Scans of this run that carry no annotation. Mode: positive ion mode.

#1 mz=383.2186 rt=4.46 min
moz = [81.069, 95.047, 109.100, 110.105, 137.093, 183.113, 211.109, 229.123, 383.219];
ab = [11, 5, 100, 11, 12, 5, 5, 8, 4];

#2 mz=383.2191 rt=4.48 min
moz = [81.034, 81.069, 107.083, 109.101, 110.105, 137.097, 153.072, 168.092, 173.101, 196.088, 211.114];
ab = [10, 10, 5, 100, 10, 23, 7, 5, 5, 5, 4];

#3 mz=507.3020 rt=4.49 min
moz = [107.084, 121.101, 135.115, 149.095, 151.842, 163.119, 175.149, 177.168, 181.121, 184.983, 200.064, 221.124, 237.185, 275.161, 276.171, 277.177, 282.304, 282.339];
ab = [15, 22, 14, 11, 13, 18, 11, 12, 13, 12, 16, 16, 75, 100, 20, 51, 14, 11];

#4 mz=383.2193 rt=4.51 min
moz = [79.050, 81.032, 81.070, 86.096, 95.051, 107.086, 109.102, 129.110, 130.077, 130.996, 136.090, 137.095, 148.120, 158.060, 171.079, 227.073, 229.103, 305.246];
ab = [15, 22, 19, 9, 9, 13, 100, 8, 18, 10, 8, 17, 10, 14, 10, 8, 8, 8];

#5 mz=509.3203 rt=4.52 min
moz = [95.085, 109.103, 119.052, 121.026, 137.057, 177.176, 181.115, 187.151, 225.068, 233.155, 243.000, 269.110, 275.153, 277.177, 339.236, 449.790, 477.106, 509.324];
ab = [6, 5, 10, 3, 5, 4, 3, 4, 4, 5, 3, 4, 13, 74, 3, 3, 4, 100];

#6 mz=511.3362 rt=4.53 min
moz = [259.170, 275.162, 276.167, 511.341];
ab = [1, 15, 1, 100];

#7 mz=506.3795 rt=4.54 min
moz = [107.086, 109.100, 119.086, 121.102, 133.102, 135.118, 147.117, 157.101, 159.116, 175.149, 199.147, 217.158, 218.161, 235.170, 236.173, 237.187, 253.179, 275.162];
ab = [17, 12, 12, 27, 43, 15, 15, 13, 28, 33, 18, 100, 12, 93, 17, 11, 14, 31];

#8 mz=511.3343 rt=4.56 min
moz = [259.164, 275.162, 276.164, 335.347, 385.270, 511.341];
ab = [1, 15, 3, 1, 1, 100];

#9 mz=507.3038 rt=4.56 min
moz = [119.086, 121.102, 217.160, 235.165, 275.161, 276.166, 507.310];
ab = [4, 5, 6, 5, 100, 12, 90];

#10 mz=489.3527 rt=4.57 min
moz = [93.068, 95.085, 97.055, 107.085, 109.099, 121.098, 133.103, 135.118, 145.101, 147.117, 175.145, 177.133, 179.106, 199.148, 217.158, 218.164, 235.169, 253.178];
ab = [18, 24, 15, 19, 34, 26, 66, 34, 33, 14, 35, 16, 14, 43, 100, 14, 59, 52];

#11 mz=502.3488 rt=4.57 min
moz = [91.053, 95.085, 105.069, 107.084, 109.063, 119.079, 131.086, 133.099, 149.096, 151.075, 157.103, 161.134, 173.133, 187.149, 215.145, 217.159, 233.153, 235.168];
ab = [39, 31, 13, 16, 13, 18, 18, 14, 13, 16, 13, 36, 17, 47, 36, 47, 100, 45];

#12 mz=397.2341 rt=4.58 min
moz = [81.069, 82.072, 95.051, 95.085, 96.087, 107.052, 121.100, 123.116, 124.121, 133.099, 151.112, 152.117, 185.132, 211.112, 229.120, 397.240];
ab = [44, 5, 18, 15, 4, 11, 9, 100, 14, 6, 42, 4, 4, 7, 6, 7];

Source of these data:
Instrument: Maxis II HD Bruker q-TOF
Preparation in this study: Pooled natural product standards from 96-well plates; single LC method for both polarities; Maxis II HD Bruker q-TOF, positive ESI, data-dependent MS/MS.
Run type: standard
Data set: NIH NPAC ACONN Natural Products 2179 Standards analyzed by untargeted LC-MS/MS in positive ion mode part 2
